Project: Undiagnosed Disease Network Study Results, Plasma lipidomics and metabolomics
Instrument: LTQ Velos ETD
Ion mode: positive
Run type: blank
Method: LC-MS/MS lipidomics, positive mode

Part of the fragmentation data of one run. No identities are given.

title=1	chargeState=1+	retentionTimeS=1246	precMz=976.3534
#peak_mz	rel. int.
891.3022	100
931.6452	53
957.9611	53
808.6120	34
916.4656	29
815.1467	27
958.6642	25
934.2899	22
913.9590	20
930.2954	18
429.0661	18
961.5476	16
891.9597	15
582.9073	15
687.0029	15
895.5389	14
419.0849	14
748.7743	14
743.8902	13
355.0161	13
927.7183	13
859.9501	13

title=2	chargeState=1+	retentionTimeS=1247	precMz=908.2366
#peak_mz	rel. int.
355.0695	100
281.0508	40
341.0174	36
285.0094	30
299.0613	25
359.0284	25
223.0636	17
266.9987	16
225.0427	14
429.0880	12
149.0446	8
207.0318	6
371.1012	4

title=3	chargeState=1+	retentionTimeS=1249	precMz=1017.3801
#peak_mz	rel. int.
999.8865	100
932.6100	84
981.4143	81
371.2894	64
1006.6287	56
887.3900	55
954.7753	53
760.1930	48
943.6943	45
713.6733	43
881.5736	43
935.1083	40
335.2816	35
998.7834	35
956.6358	35
959.5647	34
652.6716	32
885.7477	32
487.3749	32
785.6411	31
985.8016	30
958.7394	30

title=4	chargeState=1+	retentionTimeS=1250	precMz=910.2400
#peak_mz	rel. int.
355.0696	100
357.0672	60
281.0508	50
356.0705	42
285.0096	39
341.0180	33
299.0612	31
343.0157	25
223.0637	25
266.9992	21
359.0294	19
225.0437	19
283.0480	18
149.0448	16
342.0189	16
282.0524	15
300.0610	14
361.0284	13
360.0287	13
286.0095	12
429.0900	12
301.0594	11

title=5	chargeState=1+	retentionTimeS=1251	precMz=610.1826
#peak_mz	rel. int.
355.0697	100
221.0843	37
285.0096	28
281.0511	24
400.9841	18
149.0448	18
299.0616	16
266.9988	15
239.0949	10
415.0367	9
147.0655	6
418.9951	5
344.9765	4
326.9655	4

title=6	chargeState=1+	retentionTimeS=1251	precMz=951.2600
#peak_mz	rel. int.
865.8695	100
933.8609	57
562.8673	40
798.8143	33
932.4305	32
836.6813	30
894.1065	29
890.3890	29
774.2266	26
933.2161	25
830.4343	24
579.9210	23
395.4186	21
791.6632	21
891.5942	20
915.1534	19
893.3102	19
665.3469	18
762.7836	17
638.1615	17
701.3693	17
333.2727	17

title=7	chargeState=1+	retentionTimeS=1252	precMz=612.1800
#peak_mz	rel. int.
357.0674	100
355.0697	63
221.0843	40
356.0703	39
149.0448	29
281.0510	23
285.0094	23
402.9817	21
283.0482	18
287.0070	16
223.0805	16
417.0338	15
299.0612	13
266.9987	13
286.0096	11
301.0586	11
222.0847	11
268.9957	10
239.0951	10
147.0654	9
282.0513	8
400.9850	8

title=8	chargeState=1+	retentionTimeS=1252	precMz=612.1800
#peak_mz	rel. int.
357.0012	100
354.9917	60
356.0043	38
578.9904	8
373.0352	5
281.0384	4
221.0081	4
595.3412	3
283.0211	3

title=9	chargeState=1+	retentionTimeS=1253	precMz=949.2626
#peak_mz	rel. int.
931.6915	100
930.8584	48
932.6910	32
863.3691	17
864.4799	12
889.7045	12
341.3455	11
833.1804	11
875.5809	11
679.2563	10
890.7764	10
940.7180	9
637.0779	9
913.1876	8
819.2598	7
887.8654	6
694.8119	6
936.7614	6
805.6724	6
415.3688	6
673.5103	6
902.7563	6

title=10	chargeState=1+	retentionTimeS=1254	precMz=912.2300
#peak_mz	rel. int.
357.0678	100
355.0703	59
356.0699	58
281.0518	39
358.0679	39
283.0481	37
343.0150	36
361.0243	33
299.0607	29
341.0190	26
285.0091	25
282.0529	21
287.0094	20
342.0182	20
359.0622	19
360.0299	17
223.0646	17
225.0480	16
301.0603	15
149.0446	14
268.9963	14
300.0635	13

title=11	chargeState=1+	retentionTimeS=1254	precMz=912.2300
#peak_mz	rel. int.
447.1550	100
373.1172	72
357.0490	61
431.0347	50
372.1081	48
446.1337	47
371.0525	46
343.1239	38
448.1664	37
354.9947	34
356.1002	34
449.0751	33
283.0439	32
374.0464	31
280.9654	31
359.0172	30
445.0546	29
523.1161	28
358.0548	28
340.9416	25
433.1204	24
342.0114	22

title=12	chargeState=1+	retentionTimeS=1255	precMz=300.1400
#peak_mz	rel. int.
283.3167	100
282.2208	84
279.9934	53
291.2734	47
199.0463	32
241.1134	28
97.1175	28
244.2535	26
258.1281	23
151.1942	21
144.0775	17
125.0167	17
123.1380	15
215.2141	14
212.0150	11
236.1462	10
188.9489	10
264.1101	8
237.2809	7
197.0012	6
197.9093	6
185.0949	4

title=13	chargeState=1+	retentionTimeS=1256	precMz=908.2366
#peak_mz	rel. int.
355.0695	100
341.0172	42
281.0508	40
285.0094	36
299.0614	28
359.0285	28
223.0634	20
266.9985	19
149.0446	14
225.0423	13
429.0884	12
207.0320	5
371.1028	4
415.0335	4
147.0651	4
297.0823	3

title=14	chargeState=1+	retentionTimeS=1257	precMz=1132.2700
#peak_mz	rel. int.
355.0338	100
638.0365	85
429.0966	72
637.0737	61
1098.1960	59
564.1052	59
563.1148	54
356.1177	43
430.0776	42
340.9775	33
1097.5881	31
728.0704	29
654.0446	29
653.1012	26
280.9695	26
490.0762	24
579.1614	23
370.9697	22
445.1879	22
786.0892	21
580.0359	21
504.1059	19

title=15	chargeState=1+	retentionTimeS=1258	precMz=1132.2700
#peak_mz	rel. int.
428.9720	100
354.9489	99
636.9896	52
562.9595	44
1097.1097	36
503.0928	34
340.9288	34
727.1330	31
280.9268	27
652.9933	23
445.0468	23
415.0114	23
1096.3428	19
488.9870	19
371.0387	17
1094.9467	16
474.8767	14
400.9543	13
711.0337	13
859.1569	12
266.9549	11
324.9440	11

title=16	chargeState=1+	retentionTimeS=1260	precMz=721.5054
#peak_mz	rel. int.
703.5770	100
661.3994	66
704.5403	55
449.1708	35
636.3204	30
591.2068	28
663.5585	25
636.9910	19
573.1672	18
662.3287	18
549.3469	18
342.9353	14
660.7956	14
263.0759	14
469.2641	13
645.5792	12
601.6902	12
575.4587	12
626.9819	12
615.6097	12
465.2449	11
351.3978	11

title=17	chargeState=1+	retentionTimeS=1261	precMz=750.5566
#peak_mz	rel. int.
663.4034	100
732.6169	21
733.5139	14
692.3636	11
607.4824	10
664.3394	10
731.7184	8
668.7122	7
715.5423	6
714.9317	5
341.1613	5
648.5964	5
690.7335	5
665.2719	5
687.5219	4
446.3566	4
686.3354	4
394.2942	4
474.7194	3
650.2014	3
432.2579	3

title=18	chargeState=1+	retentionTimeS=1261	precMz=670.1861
#peak_mz	rel. int.
341.0176	100
359.0284	68
355.0698	60
221.0843	40
429.0883	34
149.0448	26
225.0428	24
281.0511	18
285.0097	17
400.9844	16
299.0614	11
239.0950	10
207.0322	10
266.9989	8
147.0655	8
475.0027	7
418.9942	4
167.0555	3
415.0376	3

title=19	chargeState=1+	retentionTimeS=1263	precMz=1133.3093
#peak_mz	rel. int.
429.0437	100
430.0966	63
355.1758	57
356.0728	47
431.1032	40
341.0271	32
357.1014	32
503.1066	27
1098.0874	26
432.0598	24
280.9564	23
342.1274	22
1099.1979	20
1100.2504	20
447.1519	18
358.1091	18
652.9481	17
282.1422	17
372.0923	17
504.5972	16
343.0107	16
577.3148	15

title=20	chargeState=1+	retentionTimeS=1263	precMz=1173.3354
#peak_mz	rel. int.
1114.8163	100
1089.4475	85
1004.1486	63
389.4344	47
853.3198	39
1156.8522	33
545.5628	31
1096.0067	25
591.4069	20
1129.4064	14
926.9045	14
1090.2239	12
265.3004	8
781.7164	6

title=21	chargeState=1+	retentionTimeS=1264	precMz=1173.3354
#peak_mz	rel. int.
1154.8024	100
1112.9886	69
1005.2972	64
1155.9691	63
1088.1982	56
1116.3257	49
1092.9849	48
501.5035	48
1046.8990	43
980.8658	40
823.8203	40
1037.7858	34
1047.6312	33
977.6852	33
727.4366	30
735.3419	27
1090.7013	26
787.3680	25
1110.9517	24
941.6180	23
915.5635	22
1037.0122	20

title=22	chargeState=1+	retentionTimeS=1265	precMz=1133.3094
#peak_mz	rel. int.
355.0615	100
429.0045	71
430.0468	39
281.0131	38
1096.9781	36
357.0561	30
431.0082	28
356.0932	22
503.0961	22
341.0077	21
343.0480	18
505.0832	17
325.1072	16
653.1219	15
341.9864	14
1099.1638	13
371.1353	12
504.0146	12
579.0727	10
1098.4404	10
445.1555	9
637.1050	9

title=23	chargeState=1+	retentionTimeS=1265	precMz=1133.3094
#peak_mz	rel. int.
428.9809	100
354.9679	94
430.1072	52
356.0728	47
281.0778	28
502.8854	26
504.0200	24
340.9537	23
1095.4520	21
341.9714	20
1098.0643	20
1096.2751	19
324.9501	15
371.1030	10
266.9572	9
638.0080	9
654.0852	9
249.1164	8
726.9617	8
1097.2021	7
488.9492	7
326.9895	6

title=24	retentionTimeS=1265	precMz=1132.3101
#peak_mz	rel. int.
428.9845	100
354.9869	78
503.0664	37
280.9601	32
340.9256	26
637.0031	18
1095.1158	17
1096.9224	15
1094.2656	13
371.0479	12
266.9687	11
298.9876	10
653.0393	9
562.9500	9
445.0953	8
727.0168	8
415.0394	8
650.8589	7
400.9255	7
577.0612	6
324.9582	6
268.9578	5

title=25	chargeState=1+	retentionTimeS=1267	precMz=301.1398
#peak_mz	rel. int.
283.2253	100
245.2420	48
284.2680	26
273.3258	26
255.2121	23
219.0155	22
123.0921	21
155.0628	21
171.0877	20
197.1102	17
211.0872	14
149.1878	14
158.9157	13
227.0319	13
257.1598	11
142.9323	11
241.1358	9
259.0088	9
229.2576	8
244.2616	8
242.0683	8
189.1331	8

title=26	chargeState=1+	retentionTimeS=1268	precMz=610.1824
#peak_mz	rel. int.
355.0696	100
221.0842	31
281.0510	22
285.0095	20
149.0448	16
400.9840	16
299.0614	13
266.9987	11
415.0367	11
239.0949	9
147.0655	5
418.9948	4
344.9764	3

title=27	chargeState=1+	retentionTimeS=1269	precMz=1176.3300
#peak_mz	rel. int.
1045.9885	100
1131.8075	90
1091.7340	88
547.5662	83
1103.1339	77
627.3368	58
1130.2229	56
789.5109	45
1090.7982	43
750.6787	42
1133.0992	38
1116.0077	34
862.7246	27
757.3735	25
1148.0837	21
737.8289	21
913.7556	19
690.7932	18
825.9729	13
962.5046	13
754.5667	12
1146.8625	12

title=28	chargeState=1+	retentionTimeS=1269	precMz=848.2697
#peak_mz	rel. int.
355.0695	100
341.0172	35
281.0506	32
285.0098	31
359.0288	25
266.9987	20
299.0616	19
429.0873	13
223.0636	12
149.0444	9
225.0427	8
371.0995	5
415.0352	4
207.0315	3
221.0836	3

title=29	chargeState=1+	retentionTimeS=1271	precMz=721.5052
#peak_mz	rel. int.
661.4678	100
703.7380	52
704.4995	48
663.5204	38
685.3979	35
489.4576	28
636.6765	25
660.7347	24
459.3774	23
665.5848	21
291.1615	20
500.1771	19
631.6725	19
279.1638	18
417.2957	17
675.5142	17
691.6473	16
561.3175	16
373.2670	15
457.3288	15
531.2773	15
372.0156	14

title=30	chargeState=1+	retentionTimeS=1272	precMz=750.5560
#peak_mz	rel. int.
663.3883	100
732.4428	31
692.4301	29
733.4957	24
690.7030	19
664.9772	15
731.5690	14
689.6572	13
550.3590	12
687.7087	12
714.6292	12
652.5482	11
607.3112	10
682.6281	9
662.1662	9
341.1974	9
691.5573	9
648.6256	8
494.2267	8
267.2797	7
170.0826	7
664.2861	7

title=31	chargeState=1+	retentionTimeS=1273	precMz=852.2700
#peak_mz	rel. int.
357.0661	100
355.0708	48
343.0157	43
356.0705	39
287.0018	34
283.0482	28
285.0047	28
359.0395	27
342.0166	27
223.0641	23
280.7632	22
268.9933	21
422.8319	20
108.0267	20
191.0074	19
406.2993	19
291.1219	19
367.8790	19
143.1329	18
437.4935	18
90.9986	17

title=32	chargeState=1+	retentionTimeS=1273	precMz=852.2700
#peak_mz	rel. int.
373.0977	100
447.0524	88
356.9912	72
371.0417	54
374.1021	52
448.0450	44
372.0070	39
431.0723	38
356.0974	31
446.1191	31
375.0760	30
359.0356	27
342.9998	27
433.0865	27
449.1055	25
283.0503	21
343.9716	21
521.1130	20
358.1012	20
444.9869	20
342.1071	19
818.3683	18

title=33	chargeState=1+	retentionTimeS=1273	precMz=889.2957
#peak_mz	rel. int.
870.6594	100
871.6899	62
828.6756	33
804.2899	33
829.6819	27
831.3007	19
826.7308	17
632.0237	16
685.5134	12
569.3774	9
814.0358	9
690.5112	8
842.8519	8
610.4435	7
767.8883	7
557.1124	7
759.3259	7
807.0845	7
688.6658	7
799.6158	7
605.4197	6
773.0422	6

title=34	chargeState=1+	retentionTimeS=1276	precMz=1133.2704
#peak_mz	rel. int.
1099.1733	100
639.1086	89
638.0503	68
429.1467	68
637.0958	56
1098.3695	54
355.0145	49
356.1235	42
564.0117	38
489.0514	35
729.1111	34
431.0562	32
563.0903	32
281.0443	32
445.1073	30
565.0961	28
728.3297	28
877.2162	24
713.2322	24
401.0524	22
357.1499	22
803.2202	21

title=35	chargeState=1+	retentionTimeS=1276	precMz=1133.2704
#peak_mz	rel. int.
638.1105	100
1098.2080	79
637.1007	71
355.1244	71
429.0274	58
564.1288	57
563.1559	48
430.1843	45
802.0403	42
728.2085	40
489.0677	32
414.9735	29
489.9974	29
727.1131	25
712.1697	23
356.0839	22
416.0623	22
654.1750	22
653.1315	21
281.0317	21
1097.5388	21
445.0597	20

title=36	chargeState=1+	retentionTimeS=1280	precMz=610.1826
#peak_mz	rel. int.
355.0695	100
221.0842	35
285.0095	28
281.0508	26
400.9839	19
149.0447	19
299.0613	16
266.9987	15
239.0949	11
415.0363	11
147.0655	6
418.9951	5
344.9760	5
326.9655	4

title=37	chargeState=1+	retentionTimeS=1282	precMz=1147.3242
#peak_mz	rel. int.
1113.2216	100
1097.0021	71
431.1000	51
1112.4897	43
1111.8528	27
342.0131	25
355.8587	21
341.0690	15
446.0294	14
504.1504	14
354.9726	12
324.9298	9
503.5444	7
430.1533	6
1087.5181	6

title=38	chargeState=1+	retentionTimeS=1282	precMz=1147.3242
#peak_mz	rel. int.
1112.1270	100
355.0758	23
429.0838	22
340.9932	22
503.0909	18
1096.3186	10
356.0717	9
429.9597	8
1110.4484	8
326.0679	7
280.9532	7
651.1780	6
267.0239	6
298.9861	6
445.2709	5
446.0252	4
415.0406	4
249.2053	4

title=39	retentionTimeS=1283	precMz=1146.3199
#peak_mz	rel. int.
1111.2074	100
429.0873	53
355.1280	25
503.1845	18
1109.9650	14
445.1412	12
299.2135	8
281.1034	8
447.4952	5
504.1155	4
415.3427	4
341.0156	4
519.1565	3
1048.3452	3

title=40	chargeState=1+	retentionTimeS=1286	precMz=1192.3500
#peak_mz	rel. int.
1174.7123	100
1154.6313	82
840.2756	55
1140.1287	35
377.0262	26
433.0509	24
1148.1681	23
1162.8060	23
1145.9001	20
583.1171	19

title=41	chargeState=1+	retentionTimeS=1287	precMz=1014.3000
#peak_mz	rel. int.
965.1839	100
429.0285	65
431.0741	58
505.1808	50
430.0814	45
503.2103	44
979.2769	40
504.2381	36
964.1741	34
355.1007	33
356.1434	24
281.1322	22
357.1461	17
445.1601	15
341.0697	12
371.0595	11
283.1503	10
447.1604	8
299.0669	8
282.0453	8
343.1223	7
446.1870	7

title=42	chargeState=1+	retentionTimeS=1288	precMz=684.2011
#peak_mz	rel. int.
341.0175	100
359.0284	68
355.0698	66
221.0843	45
429.0882	43
149.0448	28
225.0428	26
281.0511	19
400.9842	17
285.0096	16
239.0949	13
299.0615	12
207.0321	10
147.0655	10
266.9987	9
475.0029	7
223.0637	7
418.9945	5
415.0369	4
295.1028	3
167.0554	3

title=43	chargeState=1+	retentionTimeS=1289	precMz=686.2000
#peak_mz	rel. int.
341.0173	100
343.0152	92
221.0842	70
361.0256	70
357.0674	66
359.0282	64
355.0696	61
342.0180	55
149.0447	52
431.0861	52
225.0428	41
356.0701	39
360.0287	39
429.0883	27
223.0796	24
285.0094	22
281.0509	22
430.0888	20
402.9822	20
239.0948	19
222.0849	17
147.0655	16

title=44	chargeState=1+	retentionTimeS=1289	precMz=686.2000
#peak_mz	rel. int.
431.0452	100
429.0957	47
430.0948	41
357.0491	16
355.0360	14
341.0126	11
343.0089	10
356.0688	8
342.0140	5

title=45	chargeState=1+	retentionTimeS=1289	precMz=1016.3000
#peak_mz	rel. int.
967.2206	100
505.1326	60
431.0350	59
981.1977	47
429.9521	35
966.6176	34
504.1043	34
433.0728	32
506.0760	32
429.0807	30
354.9956	27
357.0115	25
281.0595	23
507.0715	23
503.1468	22
359.0507	21
283.0033	21
356.0651	18
431.9890	14
371.1689	12
965.4753	12
372.0698	11

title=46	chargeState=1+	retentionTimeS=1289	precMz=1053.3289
#peak_mz	rel. int.
1035.7041	100
1024.7300	61
1026.1995	42
968.9850	29
766.5784	26
1036.9205	26
1008.6214	24
962.7933	24
341.1111	24
1021.8425	23
503.1603	17
1011.0932	17
994.4186	16
853.8016	15
991.6653	15
400.2668	14
715.7599	14
1019.2204	13
617.3289	13
925.8936	13
429.1868	12
893.5602	12

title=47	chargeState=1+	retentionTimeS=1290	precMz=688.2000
#peak_mz	rel. int.
343.0151	100
361.0254	71
357.0671	66
344.0153	46
342.0175	43
221.0843	42
149.0446	40
431.0858	37
345.0133	36
223.0802	35
341.0171	32
362.0260	31
433.0852	31
359.0607	30
358.0673	28
356.0696	26
363.0233	26
360.0287	24
225.0431	23
222.0844	22
432.0878	21
355.0696	21

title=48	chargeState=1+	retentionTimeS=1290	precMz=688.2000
#peak_mz	rel. int.
431.0354	100
433.0368	81
432.0499	59
357.0185	25
430.0665	25
342.9761	15
429.0378	13
359.0381	12
358.0428	10
356.0325	8
355.0026	7
345.0603	7
343.9757	6
341.9951	6
341.0579	5
360.9832	4
449.0708	3

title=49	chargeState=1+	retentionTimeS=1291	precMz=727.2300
#peak_mz	rel. int.
709.2387	100
597.5466	24
208.2258	15
698.3935	15
669.7042	12
425.1304	12
651.6628	11
654.2582	11
685.5367	10
711.1779	9
691.6722	9
642.9053	8
596.0870	8
504.9950	7
371.1670	7
641.7268	7
520.1628	6
603.3254	5
628.3552	5
335.1380	5
487.2455	5
535.1879	4

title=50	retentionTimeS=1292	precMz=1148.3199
#peak_mz	rel. int.
1113.1625	100
355.1338	26
1111.4646	22
1086.0476	17
915.6484	16
340.9224	15
429.2498	14
1095.8917	13
503.0989	13
875.3078	11
1063.9447	10
1110.4714	10
431.0273	9
432.0071	9
733.5135	7
579.1832	5

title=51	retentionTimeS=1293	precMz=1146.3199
#peak_mz	rel. int.
1111.3221	100
429.0573	32
1109.7594	31
371.1620	25
355.2235	23
1129.0923	12
577.2554	12
873.0858	11
742.0261	10
341.0924	9
925.5715	8
954.4684	8
357.2100	6
281.0211	5
501.5268	5
361.1768	4
445.1283	4
417.4334	3

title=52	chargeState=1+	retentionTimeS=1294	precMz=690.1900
#peak_mz	rel. int.
345.0128	100
343.0152	78
344.0157	70
359.0644	66
363.0239	66
223.0800	54
361.0274	51
357.0676	50
358.0677	50
362.0264	49
433.0855	46
149.0447	38
227.0392	33
346.0128	32
151.0413	32
221.0839	24
347.0114	22
364.0234	21
342.0173	21
434.0831	20
404.9801	20
222.0860	20

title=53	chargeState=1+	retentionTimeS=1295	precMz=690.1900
#peak_mz	rel. int.
433.0903	100
432.1154	48
435.1365	47
434.0570	44
431.0743	36
690.1871	17
357.1084	14
359.0961	14
358.1418	11
345.0361	11
343.1292	10
430.2415	8
344.0310	6
360.1449	6
356.1738	4
347.1256	4
346.0239	4
361.1091	4
449.1333	3

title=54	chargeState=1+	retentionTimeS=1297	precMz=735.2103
#peak_mz	rel. int.
717.4699	100
649.9954	71
716.4894	46
718.5026	42
677.4777	35
674.5844	30
675.3991	28
698.7124	26
615.6163	20
501.5479	18
491.1675	18
673.7733	16
647.1028	16
602.5187	15
561.5715	15
588.5726	13
403.3583	13
371.1887	13
659.5693	13
322.2750	11
375.1348	11
661.5334	11

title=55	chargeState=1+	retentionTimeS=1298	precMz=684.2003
#peak_mz	rel. int.
341.0173	100
359.0282	68
355.0695	68
221.0842	44
429.0880	38
149.0447	27
225.0426	27
281.0510	19
285.0092	17
400.9839	15
239.0947	14
299.0610	11
207.0319	11
147.0655	9
266.9986	9
475.0024	8
223.0636	6
418.9942	4
415.0354	4
167.0556	4

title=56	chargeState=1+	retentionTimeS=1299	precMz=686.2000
#peak_mz	rel. int.
343.0150	100
341.0173	96
221.0843	77
357.0670	74
361.0258	73
359.0280	71
431.0861	62
342.0174	60
355.0696	60
149.0447	59
225.0428	47
360.0294	35
356.0695	35
429.0880	25
402.9811	24
239.0951	24
285.0094	21
207.0325	19
281.0506	19
147.0654	19
223.0785	18
222.0847	18

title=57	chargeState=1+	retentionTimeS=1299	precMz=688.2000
#peak_mz	rel. int.
343.0152	100
361.0259	65
357.0671	60
344.0154	43
345.0126	38
221.0841	37
149.0447	35
341.0165	31
223.0797	31
342.0171	30
431.0877	29
433.0844	29
363.0235	28
225.0430	26
362.0247	25
359.0615	24
360.0288	22
283.0488	22
222.0841	21
358.0676	21
356.0704	21
227.0392	21

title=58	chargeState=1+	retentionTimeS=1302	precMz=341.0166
#peak_mz	rel. int.
324.9669	100
325.9787	41
323.2415	6
327.0899	6
281.2835	5
183.1624	4
208.9201	3
253.2697	3
267.0750	3

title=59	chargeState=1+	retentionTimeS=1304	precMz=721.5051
#peak_mz	rel. int.
661.3974	100
703.7172	87
636.3864	60
702.6473	42
635.7759	32
694.5212	29
685.4525	27
704.5741	26
712.4349	26
663.3262	22
591.2966	22
637.1135	20
647.3886	17
403.2405	15
657.9592	15
477.1275	14
517.4266	14
385.1272	14
409.0633	13
563.3808	13
533.0967	12
493.2921	12

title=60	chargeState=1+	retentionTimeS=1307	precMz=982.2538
#peak_mz	rel. int.
355.0693	100
281.0506	50
341.0170	45
285.0095	37
359.0280	32
299.0614	31
266.9987	23
223.0636	19
225.0430	19
149.0444	13
429.0870	11
207.0308	6
415.0329	5
209.0107	4
147.0655	3
685.9396	3

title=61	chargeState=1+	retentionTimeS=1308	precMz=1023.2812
#peak_mz	rel. int.
939.6699	100
1006.2162	80
1007.0099	33
989.6060	33
997.6144	31
896.2535	30
981.2094	29
964.6708	29
930.9765	29
963.9020	28
1007.6895	28
881.3858	26
283.2684	25
753.6083	24
371.1262	21
945.8061	21
755.5029	20
834.3273	20
949.9026	20
970.7528	20
963.0471	20
931.8882	19

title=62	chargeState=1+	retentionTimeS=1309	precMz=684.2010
#peak_mz	rel. int.
341.0172	100
359.0280	69
355.0694	67
221.0841	48
429.0879	40
149.0446	27
225.0426	26
281.0508	19
285.0094	17
400.9837	14
239.0947	14
299.0612	11
147.0654	10
207.0321	9
266.9990	8
475.0025	7
223.0636	6
418.9941	5
415.0373	3

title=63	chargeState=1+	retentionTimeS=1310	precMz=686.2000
#peak_mz	rel. int.
343.0151	100
341.0172	90
361.0256	71
357.0673	66
221.0842	66
359.0281	64
355.0693	58
431.0861	56
342.0179	52
149.0447	51
225.0428	40
360.0281	36
356.0703	32
429.0870	26
222.0846	20
402.9818	19
223.0785	18
239.0945	17
430.0866	17
207.0319	16
285.0094	16
281.0508	16
